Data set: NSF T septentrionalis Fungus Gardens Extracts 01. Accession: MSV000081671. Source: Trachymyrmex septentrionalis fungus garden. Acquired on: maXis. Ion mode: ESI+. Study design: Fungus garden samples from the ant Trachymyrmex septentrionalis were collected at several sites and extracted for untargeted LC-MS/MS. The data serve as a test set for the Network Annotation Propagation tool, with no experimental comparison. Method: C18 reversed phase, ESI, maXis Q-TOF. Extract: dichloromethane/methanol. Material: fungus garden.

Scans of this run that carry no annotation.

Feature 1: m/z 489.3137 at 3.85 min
212.086/44
213.126/66
233.159/100
246.086/69
281.087/46
283.056/51
284.039/58
293.182/56
297.054/69
299.859/40
307.193/59
317.106/35
325.069/55
327.651/68
333.030/46
337.025/46
345.961/67
346.985/44
357.163/48
375.202/54
380.993/40
401.173/42
416.988/60
425.240/54
427.203/41
444.244/49
469.129/41
469.257/45
469.741/42
471.265/37
478.200/46

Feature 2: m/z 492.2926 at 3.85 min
221.134/90
258.970/50
275.082/53
275.136/68
277.225/54
303.025/50
310.974/50
314.975/100
345.652/88
348.133/56
352.096/70
360.881/59
388.976/54
389.039/64
394.057/56
414.273/50
429.170/79
435.208/58
438.285/53
467.054/66
469.248/60
469.752/74
489.302/51

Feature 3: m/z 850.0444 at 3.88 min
176.043/21
304.008/14
304.063/12
317.135/11
409.275/11
433.155/11
460.846/15
474.802/10
479.307/16
544.342/13
558.958/11
567.865/14
580.791/11
582.163/18
587.318/13
608.117/14
637.093/21
647.092/25
652.643/11
665.844/11
675.154/15
679.197/10
693.471/16
700.249/11
708.968/21
719.922/14
754.894/11
755.070/14
761.115/11
768.470/26
772.905/16
808.007/100
809.011/20
826.367/14
831.260/12
843.901/14

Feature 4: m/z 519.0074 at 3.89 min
183.006/9
207.098/12
232.973/13
243.047/9
250.146/8
261.093/8
303.208/10
318.000/11
325.130/15
336.137/12
339.147/10
339.984/14
341.095/11
341.191/12
345.118/8
349.064/23
354.093/11
358.819/10
370.993/9
372.065/9
376.156/11
386.217/13
390.960/8
399.224/10
407.174/13
410.966/10
413.099/13
414.910/10
433.474/14
444.070/11
499.150/11
500.293/13
516.130/10
516.284/100
516.786/24
517.288/17

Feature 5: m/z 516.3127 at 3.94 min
188.145/37
201.172/51
202.017/58
235.128/40
236.086/57
248.899/43
254.046/49
263.136/52
263.947/54
275.123/66
281.068/43
308.226/50
322.097/70
327.147/36
340.146/45
348.846/52
348.919/34
351.258/53
355.179/41
359.226/36
375.159/41
375.934/55
400.785/38
404.071/45
413.025/64
415.176/64
420.116/51
445.083/57
464.265/46
467.171/43
497.297/62
497.986/43
501.143/42
513.278/57
513.769/70
514.281/100

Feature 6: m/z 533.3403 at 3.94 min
227.053/50
297.124/83
309.130/53
311.001/68
311.175/79
327.207/90
337.979/87
346.206/71
347.222/62
348.120/59
351.913/93
355.871/70
358.090/94
361.004/70
362.923/54
373.095/51
378.048/79
390.005/75
398.096/52
417.089/51
418.183/64
445.017/100
465.289/49
473.203/53
476.966/50
480.199/50
480.836/54
482.210/80
499.078/50
514.253/100
529.030/66
531.309/52

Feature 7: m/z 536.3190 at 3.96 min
197.130/55
209.119/69
226.119/62
257.090/67
278.186/80
292.939/62
309.190/71
323.178/77
332.992/71
340.959/80
344.159/56
349.171/76
349.194/68
368.436/92
375.211/93
380.011/62
417.952/100
419.221/62
420.953/57
440.903/56
465.080/77
477.206/77
480.171/93
518.185/65
519.226/82
527.707/89

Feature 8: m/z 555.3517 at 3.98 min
177.113/100
222.073/41
268.089/46
281.161/41
305.158/52
312.982/69
327.159/38
327.202/35
334.104/50
338.178/54
340.962/35
343.118/45
345.930/45
347.750/35
368.184/37
372.195/46
386.904/38
399.005/46
407.066/40
413.912/38
417.119/47
419.174/38
436.096/51
447.199/41
449.073/44
451.107/34
485.862/38
504.139/34
504.166/39
505.033/38
523.266/55
525.963/65
535.288/56

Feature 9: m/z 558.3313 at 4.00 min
188.094/100
195.133/64
204.087/75
221.143/86
229.090/48
229.128/75
259.057/88
261.130/54
265.005/43
287.121/51
339.182/45
375.220/46
379.050/52
382.726/64
393.203/54
443.298/50
488.979/42
496.191/52
498.163/62
500.026/45
501.155/87
511.151/49
526.192/65

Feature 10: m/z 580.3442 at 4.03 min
219.008/63
221.126/75
224.018/77
231.073/73
242.144/80
243.151/85
268.066/68
287.138/100
322.128/75
328.206/64
341.175/79
343.874/90
353.016/73
354.232/79
363.150/69
375.189/68
403.148/65
405.967/94
426.819/83
447.116/86
461.476/92
463.258/80
477.568/93
484.941/63
487.950/64
537.244/79
555.299/74

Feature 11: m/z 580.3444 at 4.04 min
177.115/70
208.061/71
247.016/68
320.977/76
339.108/52
345.233/100
377.235/51
378.454/70
384.019/73
410.684/72
427.115/56
429.051/96
434.492/63
438.050/98
458.883/76
459.083/67
465.921/53
474.330/61
490.766/68
521.063/52
526.280/84
531.063/71
534.159/68
536.303/75
545.985/57
554.068/70
562.661/74
577.343/74

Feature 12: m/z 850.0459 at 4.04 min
286.159/14
337.930/13
338.149/13
349.159/10
356.005/15
359.202/13
378.989/14
386.803/13
392.865/15
463.188/10
474.965/10
475.109/10
506.853/10
532.302/13
535.219/12
548.660/13
580.143/11
618.003/19
623.120/21
623.657/15
625.042/11
664.588/14
669.701/21
677.003/14
684.972/10
685.272/11
699.995/13
714.866/10
743.402/15
768.439/15
770.900/11
774.913/14
789.812/18
808.001/100
809.006/42
848.231/16

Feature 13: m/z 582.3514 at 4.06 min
213.127/73
221.138/55
278.160/75
285.002/56
288.168/43
310.057/48
324.116/41
338.209/55
354.922/43
356.217/53
359.262/52
362.680/66
365.951/46
367.177/34
375.198/49
393.071/65
399.871/57
409.853/37
418.808/54
419.072/78
424.492/46
437.233/70
437.769/40
455.014/37
459.514/78
508.066/53
518.044/44
518.873/94
532.010/51
535.579/51
545.799/54
547.326/48
548.780/100
561.205/57
579.329/60
580.296/85

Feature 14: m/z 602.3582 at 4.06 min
185.096/33
192.036/42
199.088/27
210.116/38
215.062/27
309.002/27
324.043/40
327.205/28
336.082/44
343.184/32
375.207/45
393.201/28
397.251/35
398.007/46
401.225/36
422.897/35
443.206/27
464.108/47
467.116/27
486.564/30
495.713/59
508.991/29
524.270/29
537.131/54
541.312/32
543.297/35
544.130/28
567.366/100
585.309/27

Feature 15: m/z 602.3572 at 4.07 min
188.105/77
216.086/57
265.170/75
267.149/84
307.122/59
317.126/78
329.131/60
345.138/55
347.125/90
408.790/60
415.253/54
426.281/50
430.479/52
437.232/68
460.979/100
478.561/58
479.244/60
486.988/57
493.123/51
506.961/68
509.194/61
523.273/92
532.990/57
541.306/54
547.755/56
563.609/59
581.084/71
583.962/74
600.722/64

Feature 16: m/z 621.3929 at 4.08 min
177.121/48
276.917/40
303.140/49
310.172/34
314.212/50
315.102/79
352.208/33
371.040/49
371.198/51
380.194/44
409.039/100
416.983/69
419.917/80
420.168/54
423.796/38
436.167/49
462.421/70
481.271/50
492.180/47
493.143/53
516.457/44
533.153/38
545.255/35
552.308/44
557.248/62
568.265/35
581.214/34
583.005/45
583.275/54
584.894/43
603.285/41

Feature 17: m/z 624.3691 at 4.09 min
166.087/13
177.118/22
201.071/12
310.192/18
341.122/14
362.681/21
368.805/10
376.067/22
395.095/14
402.067/11
435.209/12
455.215/15
462.724/11
479.251/10
491.154/10
494.259/12
505.590/12
542.313/15
567.295/14
570.296/13
587.261/10
611.334/11
617.831/17
622.033/100

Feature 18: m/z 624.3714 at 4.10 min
178.116/10
188.102/12
220.060/10
231.098/14
245.153/9
288.145/10
334.936/13
342.905/12
404.241/9
404.487/8
411.082/11
423.856/14
441.522/8
455.866/11
457.017/13
463.118/9
479.016/11
488.763/12
495.255/8
500.248/9
501.006/12
512.408/11
526.664/11
526.957/14
567.703/12
569.363/8
591.224/11
598.359/15
622.030/100

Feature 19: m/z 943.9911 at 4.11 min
207.064/8
208.074/16
211.061/13
293.166/8
316.085/12
322.963/8
339.998/11
340.118/10
353.160/14
421.075/8
447.154/8
469.053/8
521.270/10
553.276/10
583.857/10
591.158/8
614.150/11
639.877/12
649.212/9
672.067/9
718.288/8
736.573/10
748.781/9
759.979/8
760.804/13
771.220/10
774.272/7
795.293/10
808.382/10
812.001/8
824.721/9
865.284/8
895.109/8
897.929/9
941.145/14
943.989/100

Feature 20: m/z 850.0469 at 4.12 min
219.087/15
226.143/15
305.188/18
307.161/12
314.136/12
404.191/10
482.961/12
490.228/11
495.827/9
497.134/12
526.994/12
552.021/16
562.815/10
568.272/9
584.013/17
613.162/9
621.690/10
624.615/9
626.632/12
634.751/16
645.863/11
656.999/13
660.886/9
663.036/9
667.150/9
693.047/12
698.824/8
747.288/10
754.864/11
759.477/10
808.001/100
808.489/9
809.024/13
810.011/16
810.200/10
827.365/8

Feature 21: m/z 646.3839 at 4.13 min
177.116/55
195.124/82
212.075/54
221.136/48
223.142/49
249.011/64
265.164/100
282.942/88
295.202/48
318.194/55
330.366/54
349.160/49
368.152/87
382.995/65
409.974/84
415.267/59
418.938/44
458.192/51
483.504/47
485.227/66
493.075/47
498.002/61
498.873/64
500.151/51
509.070/47
523.287/58
540.602/55
552.307/49
567.222/66
593.165/47
607.325/49
614.904/47
622.733/45
623.025/47

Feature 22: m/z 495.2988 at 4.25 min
185.161/50
193.080/46
206.106/71
262.126/55
288.148/51
357.115/65
373.957/54
375.025/61
375.266/54
381.147/59
388.992/48
393.213/100
401.455/58
409.013/54
416.013/51
419.219/78
422.892/49
447.732/53
461.086/58
474.255/47
478.957/66
481.259/85
493.302/84

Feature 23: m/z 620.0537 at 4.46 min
219.117/70
241.021/78
242.120/74
247.131/85
265.162/57
294.220/62
303.150/74
308.086/96
318.189/84
325.169/55
327.201/65
349.186/60
352.078/57
357.008/79
398.251/70
405.157/99
413.193/56
414.274/83
416.151/62
420.096/68
437.128/61
437.234/68
439.287/90
454.247/80
469.006/54
484.101/63
504.811/62
512.174/69
525.016/100
541.013/58
564.977/69
565.169/71
571.300/77
580.320/59
608.816/79
616.651/95

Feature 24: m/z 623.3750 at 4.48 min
177.109/69
219.123/59
227.043/57
234.110/55
248.875/75
330.148/56
337.106/69
347.179/56
347.400/66
348.315/54
365.184/58
366.939/64
372.240/64
382.951/58
402.951/60
411.884/50
444.268/66
451.281/54
471.112/75
472.405/72
502.987/48
510.759/48
519.485/54
528.835/51
529.071/85
540.005/93
541.039/52
541.962/62
557.300/78
560.318/55
579.306/73
589.223/49
608.331/75
621.329/100
621.387/52
623.382/69

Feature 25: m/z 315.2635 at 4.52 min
176.909/15
212.200/100
216.920/10
230.041/14
234.027/16
235.094/13
235.890/9
237.191/18
238.220/10
238.930/18
239.218/13
254.224/13
256.163/17
256.222/11
256.265/19
261.105/26
262.780/15
266.244/9
304.168/11
312.914/13
313.225/10

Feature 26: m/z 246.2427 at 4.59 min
184.206/15
213.203/15
228.232/10
246.240/100

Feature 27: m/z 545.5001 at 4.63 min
197.086/1
212.201/100
212.238/4
213.209/11
214.213/2
244.083/1
251.079/1
256.179/1
260.744/1
261.002/2
273.254/11
274.255/4
285.181/2
352.871/1
381.873/2
389.015/1
398.039/1
423.004/1
426.905/1
441.477/1
459.316/1
460.542/1
480.202/1
502.037/1
508.233/1
542.244/1

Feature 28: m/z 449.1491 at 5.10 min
175.022/8
178.077/6
184.094/8
185.055/7
214.067/4
216.889/4
239.049/8
241.059/6
248.078/5
248.166/5
254.979/9
272.896/11
276.125/5
307.102/6
312.987/9
314.813/4
316.124/8
318.911/5
324.924/4
337.028/100
337.198/10
338.031/19
339.031/6
351.037/7
355.050/8
356.252/8
358.697/8
359.248/6
364.930/9
368.973/7
393.087/39
398.086/6
398.321/7
401.895/6
427.136/7
430.127/5

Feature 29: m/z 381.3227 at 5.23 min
198.102/5
201.093/4
226.012/3
232.102/4
237.008/4
260.943/3
266.205/4
268.231/4
268.961/4
279.241/12
279.944/2
281.259/4
281.276/7
284.074/6
287.109/5
295.014/4
304.133/3
309.253/100
310.262/4
314.904/2
318.132/4
323.241/4
323.267/4
338.277/11
339.215/6
352.301/13
353.299/2
365.177/4
369.188/3
371.204/4
381.322/7

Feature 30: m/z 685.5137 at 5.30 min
241.244/14
262.213/31
263.216/28
268.044/14
295.079/15
323.266/68
324.271/26
327.241/11
332.201/17
339.206/17
339.233/47
340.240/42
342.200/17
357.240/86
359.247/12
360.247/12
375.245/26
385.245/100
388.221/18
393.139/11
411.019/14
412.941/13
430.094/12
441.101/15
492.178/26
498.965/14
506.665/14
517.669/16
563.023/13
578.442/14
578.486/18
581.468/14
639.511/95
640.510/65
641.522/19
644.336/17
